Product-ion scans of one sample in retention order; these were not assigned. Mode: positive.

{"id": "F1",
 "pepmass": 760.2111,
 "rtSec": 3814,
 "mz_array": [281.0475, 282.0231, 283.0260, 392.3433, 429.1158, 430.0975, 431.0933, 503.1103, 504.1296, 505.1222],
 "intensity_array": [87, 35, 46, 20, 28, 24, 42, 37, 34, 100]}

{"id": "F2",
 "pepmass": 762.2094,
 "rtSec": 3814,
 "mz_array": [149.0426, 184.0705, 185.0741, 281.0468, 283.0440, 299.0574, 301.0548, 357.0625, 361.0208, 417.0282],
 "intensity_array": [15, 100, 11, 9, 13, 11, 15, 10, 10, 12]}

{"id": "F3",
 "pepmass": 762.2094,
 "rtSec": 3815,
 "mz_array": [184.0013, 281.0119, 282.0111, 283.0098, 431.1062, 433.0993, 505.1346, 506.1208, 507.1163, 620.6539],
 "intensity_array": [60, 73, 47, 92, 58, 30, 88, 62, 100, 66]}

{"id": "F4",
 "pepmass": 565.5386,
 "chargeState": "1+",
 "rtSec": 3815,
 "mz_array": [95.0843, 96.0877, 97.0999, 98.1032, 109.0998, 110.1028, 111.1153, 112.1186, 123.1151, 565.5446],
 "intensity_array": [26, 9, 100, 40, 15, 8, 45, 18, 9, 12]}

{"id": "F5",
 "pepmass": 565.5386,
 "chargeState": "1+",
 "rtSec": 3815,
 "mz_array": [178.1339, 207.1765, 280.1043, 281.2596, 285.2707, 290.2740, 309.2957, 453.1328, 493.4670, 509.3498],
 "intensity_array": [23, 29, 39, 80, 47, 43, 58, 54, 20, 100]}

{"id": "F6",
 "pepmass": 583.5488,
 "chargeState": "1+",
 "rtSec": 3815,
 "mz_array": [401.3616, 444.8287, 459.3850, 469.2512, 523.2155, 553.4213, 557.1429, 565.6609, 566.6742, 579.0151],
 "intensity_array": [14, 14, 8, 8, 10, 20, 9, 100, 32, 21]}

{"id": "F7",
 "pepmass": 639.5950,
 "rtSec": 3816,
 "mz_array": [281.9955, 311.3760, 312.3522, 387.3377, 401.3925, 424.4644, 583.4958, 607.4276, 621.5754, 622.5252],
 "intensity_array": [18, 58, 100, 43, 16, 22, 39, 18, 21, 53]}

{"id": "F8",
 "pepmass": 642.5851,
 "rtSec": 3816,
 "mz_array": [96.8964, 104.0541, 176.0140, 239.8748, 264.2668, 311.6794, 383.3111, 387.4656, 397.3376, 624.6059],
 "intensity_array": [60, 69, 69, 60, 92, 59, 83, 63, 66, 100]}

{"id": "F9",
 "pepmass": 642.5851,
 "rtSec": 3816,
 "mz_array": [264.2985, 265.2664, 341.3461, 342.3308, 355.4028, 383.3240, 586.3597, 607.6626, 624.6328, 625.7230],
 "intensity_array": [10, 10, 20, 21, 15, 12, 11, 49, 100, 78]}

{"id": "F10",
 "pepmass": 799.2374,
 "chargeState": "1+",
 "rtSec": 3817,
 "mz_array": [184.0480, 531.6907, 591.6729, 614.6820, 616.1233, 616.7545, 618.7777, 738.8083, 739.7869, 740.6277],
 "intensity_array": [100, 6, 7, 9, 7, 8, 10, 9, 70, 39]}

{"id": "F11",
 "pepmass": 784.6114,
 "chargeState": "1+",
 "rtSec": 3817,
 "mz_array": [95.0844, 184.0704, 339.2841, 367.3134, 390.2707, 392.2874, 393.3310, 395.3461, 421.3619, 446.3331],
 "intensity_array": [10, 95, 63, 10, 16, 15, 78, 100, 22, 11]}

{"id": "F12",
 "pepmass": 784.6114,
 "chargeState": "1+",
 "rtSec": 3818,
 "mz_array": [364.3376, 390.2643, 392.2518, 393.3489, 395.3409, 421.3493, 446.3937, 474.3883, 725.5994, 766.6421],
 "intensity_array": [17, 100, 88, 36, 38, 15, 90, 13, 38, 59]}

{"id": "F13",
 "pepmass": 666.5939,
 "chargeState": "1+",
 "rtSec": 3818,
 "mz_array": [311.2899, 339.2845, 367.3156, 631.5576, 648.6175],
 "intensity_array": [100, 12, 14, 7, 13]}

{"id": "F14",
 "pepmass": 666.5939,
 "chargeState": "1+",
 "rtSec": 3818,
 "mz_array": [311.3232, 339.2496, 367.3481, 609.6614, 610.5146, 630.7664, 631.6131, 648.6906, 649.6411],
 "intensity_array": [100, 36, 37, 5, 17, 6, 40, 43, 55]}

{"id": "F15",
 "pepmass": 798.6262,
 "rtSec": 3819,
 "mz_array": [184.0164, 184.9163, 530.4774, 591.6235, 613.6429, 657.6418, 738.6364, 739.6880],
 "intensity_array": [99, 4, 8, 8, 5, 4, 12, 100]}

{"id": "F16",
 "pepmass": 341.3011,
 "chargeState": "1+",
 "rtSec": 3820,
 "mz_array": [95.0843, 97.0999, 109.0997, 111.1153, 123.1151, 137.1305, 267.2649, 285.2747, 324.9818, 341.3004],
 "intensity_array": [12, 7, 9, 3, 5, 2, 2, 10, 5, 100]}

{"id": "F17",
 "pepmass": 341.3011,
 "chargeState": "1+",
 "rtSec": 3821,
 "mz_array": [81.0479, 95.0931, 109.0291, 123.0325, 137.0346, 151.1163, 249.2572, 265.2493, 267.2237, 285.2421],
 "intensity_array": [12, 17, 21, 15, 15, 10, 14, 7, 74, 100]}

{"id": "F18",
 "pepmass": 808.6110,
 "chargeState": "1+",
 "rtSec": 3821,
 "mz_array": [120.9644, 146.9796, 164.0060, 184.0705, 350.3731, 361.2690, 389.3001, 448.3491, 625.5045, 765.5585],
 "intensity_array": [27, 74, 36, 82, 36, 100, 31, 38, 23, 25]}

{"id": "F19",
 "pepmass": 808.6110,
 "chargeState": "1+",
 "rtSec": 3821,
 "mz_array": [250.2472, 574.0637, 600.7444, 628.7565, 646.6135, 749.5724, 750.6418, 765.6412, 786.8026, 799.6072],
 "intensity_array": [10, 6, 9, 43, 31, 100, 12, 19, 6, 7]}

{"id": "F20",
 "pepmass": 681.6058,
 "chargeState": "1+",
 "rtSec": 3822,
 "mz_array": [311.2558, 341.3790, 383.3773, 395.3203, 417.2620, 537.5832, 576.5985, 621.5576, 663.6823, 681.6136],
 "intensity_array": [8, 7, 8, 10, 7, 9, 16, 8, 43, 100]}

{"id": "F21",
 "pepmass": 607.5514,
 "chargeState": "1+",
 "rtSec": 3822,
 "mz_array": [95.0844, 96.0877, 97.1000, 109.0998, 110.1031, 121.0996, 123.1152, 135.1150, 266.2521, 607.5482],
 "intensity_array": [31, 12, 20, 22, 10, 9, 10, 10, 9, 100]}

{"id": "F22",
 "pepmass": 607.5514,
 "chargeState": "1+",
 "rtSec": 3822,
 "mz_array": [265.2419, 266.2446, 267.2368, 268.2685, 339.3028, 342.3256, 343.3898, 533.5994, 551.3419, 589.6007],
 "intensity_array": [32, 40, 27, 20, 47, 14, 11, 18, 36, 100]}

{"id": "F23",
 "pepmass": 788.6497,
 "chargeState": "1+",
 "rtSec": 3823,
 "mz_array": [184.0870, 253.3007, 350.7910, 538.4122, 643.6462, 648.9515, 665.7036, 733.3906, 771.4893, 785.3097],
 "intensity_array": [100, 20, 16, 18, 12, 14, 71, 12, 19, 34]}

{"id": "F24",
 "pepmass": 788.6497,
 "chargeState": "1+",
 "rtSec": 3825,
 "mz_array": [184.0232, 474.2922, 489.2811, 490.4685, 505.0187, 664.6718, 729.5354, 731.5325, 732.4940],
 "intensity_array": [100, 4, 8, 6, 4, 6, 4, 4, 5]}

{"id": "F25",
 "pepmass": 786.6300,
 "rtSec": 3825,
 "mz_array": [184.0312, 393.2917, 462.3408, 488.2675, 504.4244, 522.2560, 645.7363, 727.5801, 731.3604, 768.8584],
 "intensity_array": [100, 14, 9, 39, 10, 5, 10, 11, 14, 17]}

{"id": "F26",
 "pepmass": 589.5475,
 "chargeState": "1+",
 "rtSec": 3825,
 "mz_array": [95.0844, 97.1000, 109.0998, 111.1154, 121.0995, 123.1153, 125.1308, 135.1149, 265.2488, 589.5482],
 "intensity_array": [25, 100, 19, 48, 10, 10, 10, 10, 6, 12]}

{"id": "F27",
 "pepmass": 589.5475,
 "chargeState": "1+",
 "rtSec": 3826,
 "mz_array": [135.1080, 163.1917, 191.1812, 193.2100, 289.3301, 307.2423, 321.3100, 553.6521, 571.5873, 572.6039],
 "intensity_array": [10, 13, 8, 12, 44, 100, 9, 8, 27, 10]}

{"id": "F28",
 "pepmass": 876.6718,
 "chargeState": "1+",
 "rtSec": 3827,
 "mz_array": [183.9972, 492.4638, 693.6158, 735.6755, 816.7032, 817.6591, 818.7487, 832.8065],
 "intensity_array": [100, 5, 7, 10, 10, 37, 4, 4]}

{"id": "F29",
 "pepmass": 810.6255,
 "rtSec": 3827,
 "mz_array": [618.7625, 630.6381, 632.7603, 648.6194, 751.6711],
 "intensity_array": [5, 100, 9, 49, 27]}

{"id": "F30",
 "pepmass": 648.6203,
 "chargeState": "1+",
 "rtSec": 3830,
 "mz_array": [557.7133, 612.6088, 618.7260, 630.7660, 631.6559],
 "intensity_array": [9, 5, 4, 100, 19]}

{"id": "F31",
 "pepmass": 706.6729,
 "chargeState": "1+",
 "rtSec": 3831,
 "mz_array": [184.0705, 580.3541],
 "intensity_array": [100, 5]}

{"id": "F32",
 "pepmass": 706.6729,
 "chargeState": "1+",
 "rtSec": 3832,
 "mz_array": [184.0341, 409.3502, 565.6320, 579.4771, 580.4186, 581.4625, 630.7953, 648.6445, 688.6389, 689.6338],
 "intensity_array": [80, 7, 25, 22, 100, 13, 8, 12, 18, 16]}

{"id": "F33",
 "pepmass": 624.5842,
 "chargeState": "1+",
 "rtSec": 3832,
 "mz_array": [265.3223, 267.2231, 286.3109, 339.2953, 340.3132, 341.2907, 342.3186, 566.4692, 606.5589, 607.5549],
 "intensity_array": [5, 7, 6, 14, 21, 23, 21, 5, 100, 10]}

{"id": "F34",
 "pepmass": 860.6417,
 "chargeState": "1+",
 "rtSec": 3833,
 "mz_array": [91.0531, 93.0687, 95.0844, 119.0839, 121.0996, 184.0706, 185.0740, 376.3882, 387.2841, 474.3637],
 "intensity_array": [5, 5, 7, 4, 4, 100, 9, 12, 84, 19]}

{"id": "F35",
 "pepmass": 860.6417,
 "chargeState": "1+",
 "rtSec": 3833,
 "mz_array": [474.4444, 492.3235, 675.5808, 719.6315, 751.9684, 773.5173, 801.6576, 802.8239, 817.7479, 842.5448],
 "intensity_array": [35, 11, 11, 27, 11, 26, 100, 13, 17, 27]}

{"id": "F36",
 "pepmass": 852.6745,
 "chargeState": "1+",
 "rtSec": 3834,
 "mz_array": [183.9604, 571.4846, 669.5519, 711.7775, 792.9628, 793.7411, 809.7212, 833.8385, 834.9672, 843.2550],
 "intensity_array": [100, 12, 16, 12, 15, 80, 16, 9, 18, 9]}

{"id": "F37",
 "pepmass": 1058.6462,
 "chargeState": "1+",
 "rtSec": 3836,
 "mz_array": [387.8762, 390.0752, 467.8577, 733.5715, 998.7634, 999.7051, 1000.9689, 1002.8861, 1022.7697, 1040.8749],
 "intensity_array": [33, 58, 38, 35, 44, 46, 35, 64, 54, 100]}

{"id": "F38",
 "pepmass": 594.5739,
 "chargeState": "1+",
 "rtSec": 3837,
 "mz_array": [193.1130, 239.1625, 281.2976, 309.2727, 310.3839, 321.1827, 340.2709, 535.5228, 576.5533, 577.3875],
 "intensity_array": [7, 7, 10, 18, 100, 13, 6, 11, 7, 12]}

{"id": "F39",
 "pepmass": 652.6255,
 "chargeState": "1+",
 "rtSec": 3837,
 "mz_array": [133.0842, 184.0682, 266.2809, 284.2915, 297.2743, 309.2749, 311.2900, 368.3830, 619.5636, 634.6406],
 "intensity_array": [23, 9, 21, 41, 68, 12, 76, 15, 10, 100]}

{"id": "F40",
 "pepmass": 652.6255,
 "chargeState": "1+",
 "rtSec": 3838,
 "mz_array": [297.3415, 311.3859, 634.7250, 635.5528],
 "intensity_array": [9, 7, 100, 21]}

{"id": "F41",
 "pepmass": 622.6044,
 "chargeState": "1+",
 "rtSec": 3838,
 "mz_array": [429.3056, 433.3982, 516.8783, 522.6718, 562.4185, 566.3484, 586.6313, 604.6030, 605.5457, 614.1993],
 "intensity_array": [4, 5, 5, 4, 8, 15, 8, 100, 28, 9]}

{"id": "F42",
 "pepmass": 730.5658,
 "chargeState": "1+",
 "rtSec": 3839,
 "mz_array": [184.0706, 294.3114, 339.2845, 364.2562, 367.3155, 392.2870],
 "intensity_array": [16, 6, 100, 4, 28, 15]}

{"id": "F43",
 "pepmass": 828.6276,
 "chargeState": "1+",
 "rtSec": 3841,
 "mz_array": [184.0177, 185.1219, 687.7056, 688.4668, 769.7413, 785.6339, 810.7993, 819.5123],
 "intensity_array": [71, 7, 100, 6, 8, 5, 6, 4]}

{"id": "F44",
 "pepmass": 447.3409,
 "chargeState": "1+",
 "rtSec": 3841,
 "mz_array": [149.0211, 349.3613],
 "intensity_array": [100, 25]}

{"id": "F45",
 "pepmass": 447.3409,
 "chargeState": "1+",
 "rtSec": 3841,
 "mz_array": [245.1841, 289.2093, 301.0920, 349.3711, 387.3806, 390.4191, 404.3126, 429.0573, 430.3701, 431.2249],
 "intensity_array": [18, 56, 23, 100, 22, 20, 20, 45, 91, 92]}

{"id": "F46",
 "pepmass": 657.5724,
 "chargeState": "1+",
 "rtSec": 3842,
 "mz_array": [95.0843, 159.1145, 173.1300, 201.1607, 215.1761, 295.2379, 313.2481, 331.2585, 387.2841, 657.5714],
 "intensity_array": [9, 9, 8, 22, 19, 21, 100, 10, 29, 78]}

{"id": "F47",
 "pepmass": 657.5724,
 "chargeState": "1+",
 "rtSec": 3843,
 "mz_array": [215.1403, 295.2531, 313.2678, 331.2896, 369.3198, 387.3406, 389.3145, 565.6445, 639.6078, 640.3120],
 "intensity_array": [7, 17, 53, 5, 6, 71, 78, 5, 100, 5]}

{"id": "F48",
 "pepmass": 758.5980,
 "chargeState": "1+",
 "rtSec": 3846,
 "mz_array": [184.1127, 281.1414, 339.3353, 364.2943, 367.3193, 392.3246, 395.3596, 420.3390, 503.1118, 740.6313],
 "intensity_array": [9, 6, 10, 71, 28, 100, 26, 55, 7, 32]}

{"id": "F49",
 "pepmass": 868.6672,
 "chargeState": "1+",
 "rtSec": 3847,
 "mz_array": [184.0155, 464.4703, 490.4228, 661.7307, 770.7782, 781.6639, 786.6931, 808.6805, 809.6697, 850.9374],
 "intensity_array": [100, 11, 7, 20, 9, 6, 6, 9, 18, 7]}

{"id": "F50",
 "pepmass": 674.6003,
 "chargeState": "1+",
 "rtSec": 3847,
 "mz_array": [311.3118, 364.3162, 390.2978, 615.4716, 616.4357, 638.5900, 639.5213, 644.6722, 656.5078, 657.6582],
 "intensity_array": [14, 43, 9, 8, 9, 10, 14, 11, 67, 100]}

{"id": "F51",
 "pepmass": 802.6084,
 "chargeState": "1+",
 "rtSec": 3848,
 "mz_array": [183.9677, 185.0173, 186.0601, 454.2863, 661.7283, 758.5823, 759.5922, 784.8766],
 "intensity_array": [100, 22, 6, 4, 27, 4, 15, 20]}

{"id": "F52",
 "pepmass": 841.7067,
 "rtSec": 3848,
 "mz_array": [184.0421, 656.8948, 717.7595, 743.7268, 781.2355, 782.4110, 783.7958, 823.7419, 824.6880, 832.5562],
 "intensity_array": [100, 6, 5, 5, 6, 22, 8, 59, 5, 5]}

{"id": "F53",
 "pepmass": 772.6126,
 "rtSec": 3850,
 "mz_array": [184.0070, 504.4262, 713.5833],
 "intensity_array": [100, 6, 25]}

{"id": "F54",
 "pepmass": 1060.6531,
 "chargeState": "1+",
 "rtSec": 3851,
 "mz_array": [498.2599, 503.6131, 755.5405, 775.8817, 1001.7014, 1002.8282, 1022.7087, 1023.4557, 1043.0524, 1045.3319],
 "intensity_array": [54, 23, 39, 23, 74, 31, 77, 25, 100, 30]}

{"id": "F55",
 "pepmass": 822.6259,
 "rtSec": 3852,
 "mz_array": [763.6816, 764.6466],
 "intensity_array": [100, 4]}

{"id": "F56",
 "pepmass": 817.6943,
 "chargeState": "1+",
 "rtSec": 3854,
 "mz_array": [184.0058, 184.9913, 185.9971, 799.7385],
 "intensity_array": [100, 24, 5, 22]}

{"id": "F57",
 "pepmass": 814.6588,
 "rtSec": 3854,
 "mz_array": [183.9894, 634.7827, 716.5217, 755.5735, 784.8707, 796.6582, 805.4944],
 "intensity_array": [100, 4, 6, 11, 5, 8, 5]}

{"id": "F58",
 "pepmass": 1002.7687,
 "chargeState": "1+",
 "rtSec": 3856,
 "mz_array": [660.7933, 678.7980, 889.8340, 941.9077, 942.6952, 946.6564, 984.8169, 985.9420],
 "intensity_array": [27, 10, 6, 5, 9, 4, 100, 5]}

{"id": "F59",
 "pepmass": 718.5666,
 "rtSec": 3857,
 "mz_array": [184.0152, 577.6115, 700.7942, 701.6499],
 "intensity_array": [100, 25, 7, 4]}

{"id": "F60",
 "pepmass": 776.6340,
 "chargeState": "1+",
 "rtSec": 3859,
 "mz_array": [184.0010, 185.0217, 186.0035, 392.3623, 591.6177, 635.7126, 652.6298],
 "intensity_array": [100, 27, 9, 5, 26, 7, 5]}

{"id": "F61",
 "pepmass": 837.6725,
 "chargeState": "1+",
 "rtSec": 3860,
 "mz_array": [146.9796, 184.0704, 654.6041, 655.6099, 779.6008],
 "intensity_array": [19, 60, 13, 100, 43]}

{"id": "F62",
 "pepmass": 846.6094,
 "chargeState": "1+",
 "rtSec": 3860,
 "mz_array": [146.9796, 184.0705, 185.0744, 663.5584, 787.5492],
 "intensity_array": [10, 100, 6, 7, 11]}

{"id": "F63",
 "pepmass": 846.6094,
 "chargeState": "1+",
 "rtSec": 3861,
 "mz_array": [184.0328, 506.3728, 593.4486, 595.5709, 746.2754, 787.6948, 803.8304, 819.0956, 828.5420, 829.7460],
 "intensity_array": [9, 10, 11, 9, 11, 100, 7, 8, 14, 10]}

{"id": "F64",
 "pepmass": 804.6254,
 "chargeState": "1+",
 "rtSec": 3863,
 "mz_array": [184.0665, 552.3076, 567.0804, 588.4885, 663.7161, 680.6560, 745.7957, 752.2014, 760.8726, 786.5365],
 "intensity_array": [39, 13, 13, 11, 54, 100, 48, 24, 11, 16]}

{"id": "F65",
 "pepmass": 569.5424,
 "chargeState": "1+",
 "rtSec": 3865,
 "mz_array": [222.1143, 332.9495, 415.2781, 448.2851, 459.3783, 477.3549, 481.3693, 511.3610, 513.2706, 551.1567],
 "intensity_array": [65, 31, 37, 94, 52, 100, 37, 40, 47, 38]}

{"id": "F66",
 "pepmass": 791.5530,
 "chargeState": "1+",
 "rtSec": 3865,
 "mz_array": [184.0705, 185.0741, 186.0749],
 "intensity_array": [100, 25, 14]}

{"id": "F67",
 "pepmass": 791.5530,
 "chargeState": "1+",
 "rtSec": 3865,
 "mz_array": [184.1116, 186.0656, 605.7531, 606.6785, 650.6334, 709.4429, 748.5541, 761.5592, 762.2120, 774.5049],
 "intensity_array": [27, 10, 21, 100, 10, 18, 18, 23, 10, 13]}

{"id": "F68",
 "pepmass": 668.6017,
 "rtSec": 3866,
 "mz_array": [269.2430, 282.2749, 283.2590, 297.2740, 300.2855, 311.2899, 312.2935, 313.2964, 325.3060, 650.6330],
 "intensity_array": [5, 4, 50, 19, 6, 100, 75, 36, 5, 11]}

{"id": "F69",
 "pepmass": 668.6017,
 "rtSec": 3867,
 "mz_array": [283.3132, 311.2890, 312.2941, 341.3257, 342.4160, 366.3399, 632.7728, 633.6559, 650.7137, 651.6922],
 "intensity_array": [28, 85, 64, 19, 40, 8, 10, 18, 100, 19]}

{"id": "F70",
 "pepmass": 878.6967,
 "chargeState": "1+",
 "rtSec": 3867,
 "mz_array": [183.9796, 184.9334, 562.8881, 657.8033, 695.6633, 737.7502, 818.6167, 819.6520, 820.7386, 835.6260],
 "intensity_array": [63, 6, 4, 5, 34, 42, 7, 100, 5, 7]}

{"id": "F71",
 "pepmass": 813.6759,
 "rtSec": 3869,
 "mz_array": [184.0599, 207.9576, 497.4100, 565.6851, 606.6467, 633.8722, 715.6624, 726.6467, 754.6816, 795.8763],
 "intensity_array": [90, 47, 20, 19, 40, 22, 40, 51, 100, 46]}

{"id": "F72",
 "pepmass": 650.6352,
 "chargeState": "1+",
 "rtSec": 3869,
 "mz_array": [266.2805, 284.2909, 302.3012, 614.6144, 632.6252],
 "intensity_array": [22, 45, 9, 8, 100]}

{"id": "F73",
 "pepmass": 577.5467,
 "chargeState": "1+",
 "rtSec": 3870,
 "mz_array": [95.0843, 97.0999, 109.0997, 111.1153, 121.0994, 123.1151, 125.1307, 135.1148, 137.1304, 239.2335],
 "intensity_array": [36, 100, 30, 51, 13, 16, 11, 11, 8, 7]}

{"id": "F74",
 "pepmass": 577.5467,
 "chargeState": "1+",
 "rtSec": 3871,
 "mz_array": [167.0663, 177.1747, 233.2139, 265.2636, 266.0940, 267.2969, 321.2979, 441.0872, 558.5109, 561.2366],
 "intensity_array": [55, 70, 48, 83, 46, 44, 100, 51, 74, 45]}

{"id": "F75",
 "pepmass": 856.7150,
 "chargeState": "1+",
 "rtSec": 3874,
 "mz_array": [184.0518, 470.4499, 600.2893, 646.7263, 715.5226, 796.8960, 797.7697, 813.6401, 821.4746, 838.6399],
 "intensity_array": [93, 20, 34, 20, 30, 32, 40, 100, 19, 29]}

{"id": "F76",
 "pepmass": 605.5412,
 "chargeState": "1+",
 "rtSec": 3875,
 "mz_array": [95.0843, 97.0999, 109.0997, 111.1153, 121.0995, 123.1151, 135.1148, 149.1303, 265.2487, 605.5411],
 "intensity_array": [68, 38, 48, 21, 27, 27, 27, 13, 23, 100]}

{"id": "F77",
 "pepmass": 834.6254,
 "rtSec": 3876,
 "mz_array": [184.0569, 448.5209, 474.4483, 510.3700, 654.8583, 710.6888, 747.4729, 775.7522, 816.6227, 819.0684],
 "intensity_array": [17, 14, 49, 22, 12, 15, 100, 35, 25, 15]}

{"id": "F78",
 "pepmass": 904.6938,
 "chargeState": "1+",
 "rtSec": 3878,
 "mz_array": [184.0587, 185.0557, 617.9655, 721.6727, 763.7511, 822.8888, 844.4550, 845.6774, 886.9453, 887.6766],
 "intensity_array": [100, 27, 14, 16, 38, 12, 30, 93, 22, 14]}

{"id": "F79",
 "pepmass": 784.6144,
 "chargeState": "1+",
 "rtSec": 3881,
 "mz_array": [184.0514, 393.3410, 488.2921, 579.7672, 601.8044, 725.6542, 728.2400, 756.3890, 766.6920, 775.8164],
 "intensity_array": [32, 7, 7, 13, 16, 100, 14, 7, 18, 10]}

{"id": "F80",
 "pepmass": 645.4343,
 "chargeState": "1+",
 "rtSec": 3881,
 "mz_array": [264.3218, 265.3025, 278.3250, 439.2953, 533.3655, 589.4258, 590.4911, 614.7541, 626.6613, 627.6529],
 "intensity_array": [34, 22, 19, 43, 21, 83, 19, 14, 49, 100]}

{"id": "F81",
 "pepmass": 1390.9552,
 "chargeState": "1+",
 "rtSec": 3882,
 "mz_array": [720.5555, 846.8029, 965.8878, 978.4808, 997.2666, 1322.7029, 1331.0771, 1347.5945, 1364.8373, 1369.5297],
 "intensity_array": [62, 100, 62, 71, 62, 85, 98, 79, 69, 79]}

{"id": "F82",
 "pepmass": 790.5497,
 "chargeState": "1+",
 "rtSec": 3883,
 "mz_array": [184.1134, 185.0563, 215.2540, 350.4109, 507.0445, 519.9204, 643.7280, 644.7563, 666.6173, 731.3763],
 "intensity_array": [100, 26, 23, 19, 26, 27, 56, 26, 98, 23]}

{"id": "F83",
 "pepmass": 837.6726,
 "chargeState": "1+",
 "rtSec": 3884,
 "mz_array": [146.9796, 654.6059, 778.5972],
 "intensity_array": [14, 100, 41]}

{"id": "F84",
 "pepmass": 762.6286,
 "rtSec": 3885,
 "mz_array": [184.0553, 185.0660, 478.5423, 511.4162, 579.5743, 617.7031, 638.8385, 639.6739, 702.5663, 748.3231],
 "intensity_array": [100, 16, 11, 18, 13, 15, 19, 53, 15, 9]}

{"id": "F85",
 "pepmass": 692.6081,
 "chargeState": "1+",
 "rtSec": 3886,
 "mz_array": [183.9979, 299.3206, 317.2618, 341.3520, 391.3151, 657.6702, 674.5704, 675.6098],
 "intensity_array": [68, 4, 12, 26, 23, 43, 22, 100]}

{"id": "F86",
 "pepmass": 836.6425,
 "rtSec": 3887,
 "mz_array": [474.5330, 653.5610, 713.6482, 777.6312, 778.7225, 803.6425, 806.7148, 808.6484, 818.5681, 834.7369],
 "intensity_array": [7, 10, 4, 100, 20, 6, 6, 6, 8, 6]}

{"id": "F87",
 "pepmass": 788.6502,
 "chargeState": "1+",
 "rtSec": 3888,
 "mz_array": [183.9976, 533.5114, 535.5101, 731.2074, 732.5233, 756.2013, 758.0621, 769.0055, 770.8585],
 "intensity_array": [100, 8, 4, 8, 13, 5, 6, 6, 6]}

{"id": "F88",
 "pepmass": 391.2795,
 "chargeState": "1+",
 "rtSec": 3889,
 "mz_array": [109.0894, 173.1246, 180.8683, 195.1991, 299.2380, 305.3441, 345.0970, 347.2475, 373.3063, 378.1023],
 "intensity_array": [12, 12, 25, 58, 100, 20, 17, 13, 27, 22]}

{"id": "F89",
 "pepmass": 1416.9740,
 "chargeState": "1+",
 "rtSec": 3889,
 "mz_array": [711.6372, 843.6187, 1078.6704, 1088.8071, 1265.6844, 1305.2533, 1360.9419, 1362.3723, 1398.2533, 1400.7008],
 "intensity_array": [22, 30, 38, 24, 34, 24, 100, 25, 26, 38]}

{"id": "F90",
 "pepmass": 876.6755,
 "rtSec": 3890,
 "mz_array": [184.0371, 619.5482, 693.6144, 734.8317, 735.7069, 753.7150, 816.8914, 817.6823, 832.9435, 833.7463],
 "intensity_array": [100, 9, 14, 10, 85, 10, 32, 91, 11, 57]}

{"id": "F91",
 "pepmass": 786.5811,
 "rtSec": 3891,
 "mz_array": [184.0607, 292.3326, 392.3513, 503.1675, 646.1667, 676.4629, 727.5776, 756.8038, 758.5641, 768.7850],
 "intensity_array": [100, 16, 15, 9, 18, 8, 22, 26, 17, 49]}

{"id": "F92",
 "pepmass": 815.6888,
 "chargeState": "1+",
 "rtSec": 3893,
 "mz_array": [183.9966, 184.9677, 798.7628],
 "intensity_array": [100, 13, 27]}

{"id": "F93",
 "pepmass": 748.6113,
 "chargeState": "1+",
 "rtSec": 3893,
 "mz_array": [183.9901, 185.0642],
 "intensity_array": [100, 14]}

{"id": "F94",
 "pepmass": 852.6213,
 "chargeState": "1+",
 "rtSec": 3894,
 "mz_array": [184.0179, 711.6655, 792.6837, 793.6521, 809.6422],
 "intensity_array": [58, 100, 9, 30, 6]}

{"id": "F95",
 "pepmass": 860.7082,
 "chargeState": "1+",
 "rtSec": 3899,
 "mz_array": [184.0451, 474.4736, 576.8162, 719.6488, 773.4318, 800.9155, 801.8519, 817.7404, 843.6792, 851.3619],
 "intensity_array": [40, 30, 40, 37, 73, 45, 100, 48, 27, 34]}

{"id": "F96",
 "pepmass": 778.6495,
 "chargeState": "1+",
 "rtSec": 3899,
 "mz_array": [124.9981, 146.9797, 184.0706, 185.0741, 186.0749, 654.6063],
 "intensity_array": [6, 8, 100, 26, 10, 8]}

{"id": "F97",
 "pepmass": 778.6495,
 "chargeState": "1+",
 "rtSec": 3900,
 "mz_array": [184.0119, 185.0276, 186.0558, 392.3233, 654.6812],
 "intensity_array": [40, 11, 5, 5, 100]}

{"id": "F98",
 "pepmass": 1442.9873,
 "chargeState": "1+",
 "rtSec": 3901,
 "mz_array": [768.7062, 869.4589, 1182.9738, 1266.2118, 1382.8870, 1395.0765, 1397.0957, 1425.1241, 1425.8281, 1428.1556],
 "intensity_array": [49, 100, 51, 48, 50, 68, 56, 56, 46, 86]}

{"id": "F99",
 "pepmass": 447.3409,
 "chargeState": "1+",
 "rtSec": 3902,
 "mz_array": [149.0212, 349.3630],
 "intensity_array": [100, 5]}

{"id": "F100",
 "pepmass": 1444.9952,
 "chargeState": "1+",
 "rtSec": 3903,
 "mz_array": [825.3500, 844.5186, 851.5070, 869.5138, 870.5663, 871.5654, 872.5837, 897.5101, 898.5465, 1427.2163],
 "intensity_array": [43, 88, 71, 55, 89, 43, 100, 63, 71, 88]}

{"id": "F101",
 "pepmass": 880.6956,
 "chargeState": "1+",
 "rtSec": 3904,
 "mz_array": [184.0408, 185.1289, 186.0880, 697.6041, 739.8170, 793.5315, 821.6300, 837.7495, 862.8130, 871.1866],
 "intensity_array": [100, 23, 6, 13, 7, 6, 72, 6, 11, 6]}

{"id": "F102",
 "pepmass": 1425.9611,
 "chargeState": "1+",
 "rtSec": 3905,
 "mz_array": [576.5751, 577.7344, 791.6967, 850.6011, 851.6166, 852.5227, 879.6492, 1367.0621, 1382.2645, 1409.4998],
 "intensity_array": [79, 33, 42, 44, 44, 34, 38, 67, 39, 100]}

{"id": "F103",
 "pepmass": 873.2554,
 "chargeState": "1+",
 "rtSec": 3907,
 "mz_array": [183.9506, 492.4446, 687.6888, 688.5862, 731.7504, 813.6719, 814.7234, 829.7594, 854.7334, 855.6744],
 "intensity_array": [30, 21, 11, 8, 6, 100, 37, 8, 12, 9]}

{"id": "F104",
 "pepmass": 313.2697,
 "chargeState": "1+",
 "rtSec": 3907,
 "mz_array": [95.0842, 97.0998, 103.0739, 109.0997, 111.1152, 123.1150, 137.1304, 239.2331, 257.2436, 313.2690],
 "intensity_array": [20, 6, 3, 14, 3, 7, 3, 5, 17, 100]}

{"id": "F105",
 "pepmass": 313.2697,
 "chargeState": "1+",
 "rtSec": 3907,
 "mz_array": [81.0577, 83.0943, 95.0765, 109.0708, 123.1212, 136.9939, 165.1700, 221.2740, 239.1748, 257.2244],
 "intensity_array": [12, 14, 15, 19, 15, 12, 11, 15, 81, 100]}

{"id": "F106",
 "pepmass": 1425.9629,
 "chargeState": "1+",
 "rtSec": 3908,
 "mz_array": [576.4310, 824.6945, 848.6289, 850.5088, 851.4878, 853.6936, 878.7350, 879.5089, 1408.2234, 1425.9712],
 "intensity_array": [82, 66, 47, 100, 42, 48, 45, 43, 92, 100]}

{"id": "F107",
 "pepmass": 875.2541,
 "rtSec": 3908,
 "mz_array": [184.0482, 689.7836, 733.7332, 734.7694, 815.6323, 816.6400, 831.6683, 832.6824, 856.9670],
 "intensity_array": [5, 7, 30, 12, 100, 48, 29, 17, 4]}

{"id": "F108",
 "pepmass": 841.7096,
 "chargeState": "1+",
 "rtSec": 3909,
 "mz_array": [184.1027, 503.1324, 619.9070, 695.8568, 717.7338, 718.8177, 781.7516, 782.7544, 824.2325, 832.2283],
 "intensity_array": [44, 16, 12, 26, 100, 24, 21, 95, 25, 36]}

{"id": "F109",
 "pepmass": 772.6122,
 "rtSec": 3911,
 "mz_array": [184.0400, 351.1016, 504.4826, 530.5479, 590.2967, 674.7339, 713.7650, 753.7633, 762.6425, 765.2468],
 "intensity_array": [100, 11, 11, 9, 8, 13, 8, 6, 7, 7]}

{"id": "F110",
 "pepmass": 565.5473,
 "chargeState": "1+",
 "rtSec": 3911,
 "mz_array": [95.0843, 97.0999, 99.1155, 109.0998, 123.1152, 239.2333, 282.2750, 297.2744, 310.3054, 565.5479],
 "intensity_array": [76, 45, 25, 56, 35, 48, 25, 47, 23, 100]}

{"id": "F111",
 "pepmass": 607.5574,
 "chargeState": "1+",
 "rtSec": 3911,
 "mz_array": [95.0843, 97.0999, 109.0997, 111.1153, 123.1151, 137.1304, 151.1458, 267.2642, 607.5559],
 "intensity_array": [100, 40, 67, 20, 36, 12, 5, 8, 29]}

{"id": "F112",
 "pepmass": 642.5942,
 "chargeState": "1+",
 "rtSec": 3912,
 "mz_array": [264.2495, 292.2381, 297.3310, 313.3885, 341.3014, 369.2918, 607.6110, 624.5871, 625.4983, 642.5923],
 "intensity_array": [64, 42, 8, 8, 72, 22, 100, 24, 38, 65]}

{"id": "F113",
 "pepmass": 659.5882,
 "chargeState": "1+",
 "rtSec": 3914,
 "mz_array": [95.0843, 121.0995, 133.0994, 203.1763, 217.1919, 297.2537, 315.2637, 333.2737, 389.2995, 659.5863],
 "intensity_array": [11, 13, 10, 33, 26, 27, 100, 12, 28, 34]}

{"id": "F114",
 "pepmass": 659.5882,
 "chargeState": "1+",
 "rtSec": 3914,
 "mz_array": [203.1811, 217.1382, 297.2068, 315.2156, 321.3188, 389.3154, 391.3035, 567.6591, 585.6204, 641.5815],
 "intensity_array": [7, 8, 16, 52, 11, 42, 100, 7, 6, 72]}

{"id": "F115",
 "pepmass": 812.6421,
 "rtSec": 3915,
 "mz_array": [208.0518, 474.4116, 627.6332, 631.6661, 632.7399, 676.0498, 752.4801, 753.4427, 767.3507, 782.8652],
 "intensity_array": [22, 31, 27, 31, 100, 25, 30, 69, 21, 23]}

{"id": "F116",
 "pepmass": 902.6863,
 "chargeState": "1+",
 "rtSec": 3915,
 "mz_array": [183.9735, 520.4244, 842.7166, 843.6530, 884.0969],
 "intensity_array": [43, 13, 33, 100, 8]}

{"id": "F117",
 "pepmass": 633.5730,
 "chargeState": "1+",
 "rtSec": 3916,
 "mz_array": [93.0687, 95.0843, 97.0999, 109.0997, 111.1153, 121.0995, 123.1152, 135.1149, 137.1305, 633.5686],
 "intensity_array": [12, 100, 50, 68, 20, 25, 28, 22, 10, 12]}

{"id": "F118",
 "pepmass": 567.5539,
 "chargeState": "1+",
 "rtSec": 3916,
 "mz_array": [95.0844, 96.0876, 97.1000, 109.0998, 123.1155, 239.2332, 240.2368, 297.2735, 298.2776, 567.5545],
 "intensity_array": [36, 12, 21, 22, 14, 20, 20, 12, 17, 100]}

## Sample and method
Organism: Homo sapiens
MS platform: LTQ Orbitrap Velos
Preparation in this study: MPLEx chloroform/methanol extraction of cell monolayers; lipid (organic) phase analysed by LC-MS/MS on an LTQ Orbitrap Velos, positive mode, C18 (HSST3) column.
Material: cultured lung cells, lipid extract
Method: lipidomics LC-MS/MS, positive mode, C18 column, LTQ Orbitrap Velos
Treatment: pandemic H1N1 influenza virus (Cal04)
Extract: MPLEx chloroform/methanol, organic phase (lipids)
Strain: Calu-3
Time: 0 h
Project: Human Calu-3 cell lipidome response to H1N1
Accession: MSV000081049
